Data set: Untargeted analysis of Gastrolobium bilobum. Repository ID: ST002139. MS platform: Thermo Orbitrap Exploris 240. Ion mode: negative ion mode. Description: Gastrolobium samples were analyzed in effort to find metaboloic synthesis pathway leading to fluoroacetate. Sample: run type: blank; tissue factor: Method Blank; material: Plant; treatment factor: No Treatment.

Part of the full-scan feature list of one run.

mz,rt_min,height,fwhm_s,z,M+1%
84.991,2.10,3.6e4,6,-,-
227.055,2.10,6.1e4,5,-,-
540.821,2.10,4.5e4,4,-,-
386.859,2.10,4.1e4,1,-,-
327.906,2.10,3.3e4,3,-,-
120.032,2.11,1.9e5,3,-,-
68.996,2.11,9.7e4,2,-,-
146.035,2.11,5.7e4,2,-,-
100.905,2.11,5.0e4,3,-,-
163.025,2.11,3.6e4,2,-,-
96.970,2.11,3.2e4,1,-,-
236.759,2.11,2.6e4,1,-,-
144.977,2.12,3.6e4,4,-,-
184.984,2.12,3.2e4,2,-,-
163.986,2.12,3.1e4,1,-,-
172.023,2.12,5.5e4,1,-,-
189.013,2.12,3.9e4,1,-,-
104.035,2.12,3.7e4,1,-,-
172.958,2.12,5.5e4,3,-,-
163.025,2.13,3.4e4,6,-,-
90.993,2.13,3.0e4,1,-,-
175.047,2.13,8.3e4,1,-,-
243.035,2.13,8.0e4,1,-,-
386.859,2.13,3.2e4,1,-,-
193.072,2.13,3.0e4,2,-,-
262.976,2.13,2.9e4,4,-,-
182.978,2.13,7.7e4,2,-,-
311.022,2.13,5.6e4,1,-,-
240.871,2.13,4.6e4,4,-,-
144.894,2.13,4.2e4,8,-,-
339.838,2.13,2.6e4,1,-,-
402.996,2.14,7.4e4,1,-,-
233.930,2.14,6.0e4,2,-,-
157.012,2.14,2.9e4,1,-,-
131.046,2.14,2.3e5,1,-,-
216.024,2.14,1.7e5,1,-,-
267.021,2.14,1.6e5,1,-,-
230.970,2.14,1.0e5,1,-,-
168.989,2.14,4.4e4,6,-,-
231.939,2.14,3.7e4,2,-,-
223.908,2.14,3.6e4,3,-,-
298.958,2.14,3.4e4,1,-,-
162.987,2.14,2.9e4,2,-,-
335.009,2.14,1.2e5,1,-,-
276.034,2.14,6.4e4,7,-,-
174.002,2.14,6.4e4,2,-,-
390.870,2.14,6.1e4,11,-,-
366.946,2.14,5.2e4,1,-,-
142.982,2.14,4.4e4,5,-,-
285.082,2.14,4.4e4,1,-,-
470.983,2.14,4.2e4,1,-,-
276.977,2.14,3.9e4,1,-,-
146.962,2.14,3.5e4,1,-,-
182.978,2.15,8.5e4,2,-,-
79.018,2.15,4.4e4,5,-,-
101.981,2.15,4.3e4,7,-,-
259.044,2.15,3.7e4,5,-,-
121.039,2.15,3.6e4,2,-,-
96.020,2.15,3.3e4,2,-,-
231.924,2.15,4.1e4,6,-,-
136.910,2.15,3.6e4,3,-,-
378.918,2.15,5.0e4,9,-,-
210.884,2.15,5.0e4,1,-,-
386.859,2.16,2.6e4,3,-,-
100.905,2.16,4.2e4,1,-,-
138.860,2.16,1.1e5,17,-,-
400.909,2.16,5.0e4,3,-,-
342.877,2.16,3.7e4,4,-,-
404.846,2.16,2.9e4,1,-,-
357.878,2.16,2.7e4,1,-,-
88.004,2.16,4.0e4,10,-,-
159.869,2.17,3.1e4,4,-,-
194.906,2.17,2.7e4,2,-,-
225.062,2.17,6.3e4,1,-,-
436.879,2.17,3.6e4,2,-,-
144.977,2.17,3.4e4,7,-,-
317.952,2.17,2.6e4,2,-,-
144.894,2.17,4.3e4,4,-,-
297.924,2.17,3.2e4,2,-,-
408.823,2.17,4.0e4,2,-,-
112.015,2.17,3.6e4,7,-,-
128.960,2.18,6.4e4,5,-,-
236.759,2.18,2.7e4,5,-,-
387.115,2.18,5.7e4,2,-,-
404.105,2.18,4.5e4,1,-,-
188.888,2.18,3.0e4,1,-,-
259.044,2.18,2.8e4,1,-,-
176.817,2.18,2.7e4,1,-,-
101.981,2.18,3.2e4,1,-,-
392.896,2.19,3.7e4,6,-,-
96.020,2.19,3.6e4,2,-,-
231.939,2.19,3.2e4,1,-,-
157.012,2.19,3.1e4,2,-,-
236.831,2.19,3.0e4,4,-,-
163.986,2.19,2.7e4,2,-,-
160.038,2.19,2.6e4,1,-,-
446.905,2.19,3.5e4,1,-,-
223.909,2.19,2.7e4,2,-,-
264.935,2.19,5.7e4,4,-,-
322.914,2.19,3.3e4,1,-,-
254.927,2.19,3.2e4,2,-,-
104.954,2.19,2.9e4,2,-,-
474.834,2.19,2.9e4,1,-,-
100.905,2.20,5.5e4,3,-,-
203.075,2.20,2.8e4,1,-,-
374.907,2.20,3.2e4,2,-,-
410.864,2.20,5.2e4,8,-,-
327.906,2.20,3.9e4,7,-,-
408.824,2.20,3.5e4,3,-,-
230.970,2.20,3.4e4,3,-,-
232.944,2.21,3.7e4,2,-,-
262.912,2.21,3.6e4,2,-,-
82.029,2.21,3.5e4,3,-,-
145.039,2.21,2.9e4,1,-,-
135.043,2.21,2.9e4,1,-,-
144.992,2.21,2.7e4,3,-,-
227.054,2.21,5.7e4,8,-,-
102.957,2.22,7.9e4,16,-,-
182.978,2.22,8.8e4,4,-,-
119.947,2.22,4.3e4,17,-,-
386.861,2.22,3.5e4,3,-,-
192.841,2.22,3.1e4,2,-,-
240.081,2.22,2.9e4,2,-,-
80.002,2.22,5.1e4,1,-,-
88.004,2.22,3.1e4,3,-,-
275.906,2.22,2.6e4,1,-,-
503.881,2.22,3.2e4,4,-,-
102.902,2.22,2.9e4,1,-,-
160.038,2.22,2.8e4,1,-,-
161.046,2.23,2.6e4,2,-,-
310.931,2.23,5.8e4,7,-,-
100.905,2.23,4.6e4,1,-,-
231.939,2.23,2.7e4,2,-,-
162.893,2.23,2.8e4,1,-,-
100.905,2.24,3.5e4,1,-,-
271.166,2.24,2.6e4,1,-,-
68.996,2.24,1.1e5,2,-,-
247.960,2.24,8.2e4,16,-,-
398.887,2.24,4.5e4,7,-,-
142.982,2.24,3.2e4,3,-,-
242.944,2.24,8.0e4,12,-,-
232.944,2.25,3.8e4,1,-,-
254.927,2.25,3.5e4,3,-,-
164.957,2.25,5.1e4,4,-,-
135.042,2.25,4.0e4,4,-,-
262.976,2.25,3.2e4,2,-,-
203.074,2.25,3.1e4,2,-,-
182.978,2.25,9.5e4,3,-,-
79.018,2.25,3.4e4,1,-,-
96.020,2.25,3.2e4,1,-,-
161.046,2.25,3.1e4,4,-,-
163.986,2.25,2.8e4,1,-,-
396.891,2.25,1.2e5,8,-,-
96.970,2.25,6.4e4,2,-,-
100.905,2.25,4.8e4,1,-,-
236.831,2.25,2.6e4,2,-,-
234.872,2.26,3.3e4,3,-,-
233.930,2.26,3.4e4,2,-,-
230.970,2.26,3.1e4,2,-,-
464.879,2.26,5.4e4,6,-,-
332.870,2.26,3.6e4,2,-,-
118.016,2.26,3.4e4,2,-,-
114.990,2.27,4.6e4,4,-,-
342.877,2.27,2.7e4,2,-,-
419.855,2.27,3.1e4,2,-,-
238.870,2.27,3.0e4,3,-,-
542.821,2.27,3.8e4,6,-,-
411.881,2.27,3.7e4,5,-,-
227.060,2.27,6.7e4,4,-,-
75.009,2.28,1.4e5,2,-,-
101.981,2.28,3.8e4,8,-,-
112.015,2.28,4.4e4,2,-,-
237.871,2.28,3.9e4,4,-,-
160.038,2.28,3.6e4,2,-,-
196.894,2.29,2.6e4,1,-,-
182.977,2.29,1.0e5,1,-,-
332.869,2.29,4.2e4,1,-,-
238.870,2.30,3.8e4,3,-,-
342.877,2.30,3.5e4,3,-,-
162.893,2.30,3.2e4,3,-,-
248.887,2.30,4.5e4,6,-,-
79.018,2.30,4.0e4,2,-,-
233.930,2.30,3.8e4,4,-,-
368.908,2.30,2.9e4,1,-,-
192.933,2.30,2.6e4,1,-,-
229.009,2.31,6.0e4,3,-,-
408.823,2.31,5.2e4,4,-,-
100.905,2.31,4.7e4,1,-,-
264.882,2.31,4.0e4,4,-,-
485.842,2.31,3.2e4,1,-,-
68.996,2.31,1.1e5,4,-,-
340.836,2.31,4.8e4,4,-,-
162.839,2.31,7.4e4,4,-,-
174.865,2.31,3.7e4,1,-,-
182.978,2.31,9.2e4,2,-,-
388.874,2.31,3.8e4,6,-,-
135.043,2.31,2.8e4,2,-,-
386.841,2.32,1.4e5,4,-,-
472.834,2.32,1.0e5,5,-,-
404.846,2.32,6.2e4,4,-,-
390.838,2.32,3.4e4,1,-,-
484.789,2.32,3.1e4,2,-,-
199.007,2.32,2.9e4,1,-,-
326.830,2.32,4.7e4,4,-,-
80.002,2.32,4.5e4,2,-,-
146.962,2.32,3.8e4,2,-,-
129.936,2.32,3.5e4,2,-,-
160.842,2.32,7.7e4,4,-,-
544.818,2.32,4.1e4,1,-,-
187.861,2.32,7.7e4,4,-,-
178.815,2.33,4.7e4,3,-,-
119.947,2.33,3.9e4,1,-,-
376.813,2.33,3.5e4,4,-,-
203.074,2.33,3.4e4,3,-,-
174.865,2.33,3.3e4,1,-,-
161.046,2.33,3.3e4,2,-,-
227.059,2.33,6.2e4,1,-,-
100.905,2.34,6.0e4,2,-,-
173.104,2.34,4.3e4,1,-,-
112.015,2.34,4.2e4,3,-,-
398.886,2.34,4.1e4,2,-,-
474.834,2.34,9.8e4,6,-,-
320.887,2.34,4.2e4,6,-,-
116.929,2.34,4.1e4,3,-,-
464.879,2.34,2.9e4,1,-,-
387.842,2.34,2.8e4,1,-,-
542.822,2.34,5.3e4,2,-,-
68.996,2.34,8.3e4,2,-,-
199.887,2.34,4.8e4,3,-,-
128.878,2.34,4.7e4,3,-,-
138.907,2.34,4.6e4,2,-,-
172.868,2.35,1.8e5,4,-,-
182.897,2.35,1.2e5,3,-,-
126.881,2.35,6.9e4,4,-,-
146.035,2.35,5.9e4,8,-,-
191.932,2.35,4.7e4,4,-,-
231.924,2.35,3.6e4,3,-,-
153.900,2.35,3.6e4,3,-,-
160.038,2.35,3.6e4,2,-,-
197.890,2.35,1.7e5,3,-,-
100.905,2.35,6.8e4,2,-,-
189.858,2.35,6.1e4,3,-,-
229.009,2.35,5.1e4,1,-,-
544.820,2.35,2.9e4,1,-,-
406.846,2.35,1.1e5,3,-,-
182.978,2.35,1.0e5,1,-,-
330.899,2.35,6.4e4,9,-,-
230.766,2.35,6.1e4,6,-,-
163.929,2.35,5.4e4,1,-,-
224.909,2.35,4.3e4,2,-,-
227.062,2.35,3.8e4,2,-,-
240.871,2.35,5.5e4,8,-,-
363.876,2.35,3.3e4,6,-,-
390.840,2.36,9.2e4,3,-,-
130.940,2.36,8.7e4,1,-,-
275.880,2.36,6.9e4,4,-,-
229.874,2.36,4.9e4,4,-,-
135.043,2.36,4.7e4,4,-,-
203.075,2.36,3.5e4,1,-,-
624.763,2.36,3.2e4,1,-,-
260.916,2.36,2.0e5,10,-,-
182.978,2.36,9.6e4,1,-,-
162.893,2.36,6.3e4,2,-,-
233.930,2.36,6.1e4,2,-,-
226.909,2.36,5.3e4,4,-,-
408.847,2.36,1.7e5,2,-,-
335.891,2.36,8.3e4,2,-,-
359.845,2.36,7.9e4,1,-,-
558.773,2.36,4.8e4,1,-,-
311.169,2.36,3.9e4,1,-,-
234.872,2.36,3.1e4,3,-,-
199.007,2.36,3.0e4,2,-,-
285.909,2.36,1.4e5,2,-,-
209.919,2.36,1.4e5,3,-,-
410.842,2.36,1.2e5,2,-,-
196.922,2.36,1.2e5,2,-,-
130.940,2.36,1.1e5,1,-,-
492.782,2.36,1.1e5,1,-,-
486.789,2.36,1.1e5,2,-,-
104.929,2.36,8.1e4,2,-,-
330.829,2.36,5.8e4,2,-,-
129.936,2.36,4.0e4,2,-,-
494.779,2.36,3.5e4,1,-,-
220.962,2.36,3.3e4,3,-,-
394.834,2.36,2.6e4,1,-,-
490.785,2.37,1.9e5,1,-,-
150.934,2.37,1.1e5,1,-,-
100.905,2.37,1.1e5,2,-,-
225.897,2.37,9.5e4,2,-,-
332.826,2.37,6.3e4,1,-,-
184.890,2.37,5.4e4,3,-,-
207.931,2.37,5.4e4,1,-,-
186.888,2.37,4.9e4,1,-,-
159.894,2.37,4.8e4,2,-,-
165.929,2.37,4.3e4,3,-,-
102.934,2.37,2.3e5,1,-,-
190.888,2.37,9.7e4,2,-,-
392.837,2.37,7.0e4,2,-,-
150.916,2.37,6.9e4,2,-,-
132.935,2.37,6.0e4,2,-,-
160.893,2.37,5.5e4,2,-,-
412.839,2.37,5.1e4,2,-,-
145.931,2.37,4.4e4,1,-,-
346.850,2.37,4.3e4,1,-,-
64.946,2.37,3.3e4,1,-,-
388.842,2.37,1.3e5,5,-,-
362.875,2.37,1.0e5,4,-,-
357.849,2.37,1.0e5,1,-,-
239.903,2.37,8.6e4,2,-,-
351.868,2.37,6.0e4,3,-,-
187.889,2.37,5.6e4,2,-,-
478.830,2.37,5.1e4,4,-,-
556.777,2.37,5.0e4,2,-,-
163.914,2.37,4.7e4,2,-,-
228.905,2.37,2.9e4,1,-,-
202.074,2.37,5.8e4,1,-,-
231.939,2.37,3.8e4,5,-,-
231.925,2.37,3.4e4,2,-,-
211.915,2.38,6.7e4,3,-,-
156.895,2.38,4.5e4,2,-,-
110.934,2.38,3.8e4,4,-,-
339.859,2.38,6.1e4,1,-,-
193.927,2.38,5.6e4,5,-,-
341.857,2.38,5.6e4,1,-,-
322.887,2.38,4.9e4,4,-,-
355.849,2.38,4.6e4,2,-,-
161.894,2.38,3.0e4,2,-,-
328.904,2.38,1.8e5,3,-,-
476.833,2.38,7.0e4,5,-,-
149.937,2.38,4.3e4,1,-,-
257.914,2.38,3.7e4,2,-,-
182.999,2.38,1.1e5,1,-,-
231.939,2.39,3.5e4,1,-,-
236.830,2.39,3.6e4,4,-,-
262.912,2.39,1.0e5,4,-,-
398.887,2.39,3.2e4,1,-,-
96.020,2.40,5.2e4,1,-,-
178.904,2.40,4.2e4,2,-,-
114.990,2.40,3.5e4,1,-,-
366.985,2.40,3.0e4,2,-,-
68.996,2.40,1.0e5,2,-,-
474.834,2.40,9.6e4,4,-,-
227.061,2.40,4.9e4,2,-,-
112.999,2.40,4.6e4,6,-,-
367.907,2.40,4.0e4,2,-,-
214.880,2.40,3.3e4,1,-,-
191.056,2.40,3.6e4,4,-,-
203.074,2.41,3.1e4,3,-,-
542.822,2.41,5.1e4,3,-,-
376.813,2.41,3.9e4,1,-,-
234.872,2.41,3.2e4,2,-,-
182.978,2.41,1.2e5,8,-,-
184.984,2.41,2.9e4,3,-,-
396.891,2.41,8.2e4,3,-,-
68.996,2.41,8.1e4,1,-,-
484.790,2.41,4.7e4,4,-,-
248.960,2.42,1.0e5,5,-,-
155.874,2.42,1.1e5,5,-,-
199.007,2.42,3.0e4,1,-,-
82.972,2.42,5.0e4,5,-,-
384.862,2.42,3.9e4,1,-,-
96.020,2.42,3.6e4,1,-,-
316.948,2.43,6.7e4,3,-,-
157.872,2.43,6.2e4,4,-,-
64.946,2.43,3.0e4,5,-,-
410.865,2.43,3.0e4,2,-,-
129.976,2.43,2.1e5,5,-,-
138.860,2.43,1.2e5,6,-,-
247.960,2.43,6.6e4,4,-,-
316.875,2.43,5.0e4,4,-,-
114.990,2.43,2.9e4,1,-,-
394.891,2.44,2.3e5,4,-,-
229.009,2.44,6.2e4,5,-,-
226.801,2.44,4.8e4,7,-,-
310.931,2.44,4.3e4,4,-,-
101.981,2.44,3.5e4,3,-,-
475.833,2.44,2.9e4,1,-,-
242.944,2.44,7.9e4,6,-,-
102.902,2.44,4.8e4,9,-,-
393.894,2.44,4.6e4,1,-,-
325.907,2.44,3.5e4,1,-,-
417.855,2.44,2.6e4,1,-,-
210.884,2.44,8.4e4,6,-,-
110.934,2.44,4.8e4,2,-,-
462.879,2.44,4.1e4,5,-,-
230.766,2.44,1.2e5,6,-,-
108.936,2.44,9.4e4,7,-,-
100.905,2.44,8.2e4,2,-,-
236.759,2.44,6.0e4,5,-,-
366.985,2.44,3.8e4,1,-,-
194.989,2.44,3.2e4,4,-,-
163.882,2.44,3.2e4,3,-,-
257.919,2.45,5.7e4,4,-,-
385.845,2.45,5.4e4,4,-,-
232.764,2.45,2.2e5,6,-,-
470.838,2.45,3.4e4,2,-,-
339.858,2.45,2.8e4,2,-,-
189.932,2.45,1.9e5,3,-,-
248.887,2.45,7.6e4,3,-,-
202.073,2.45,5.4e4,2,-,-
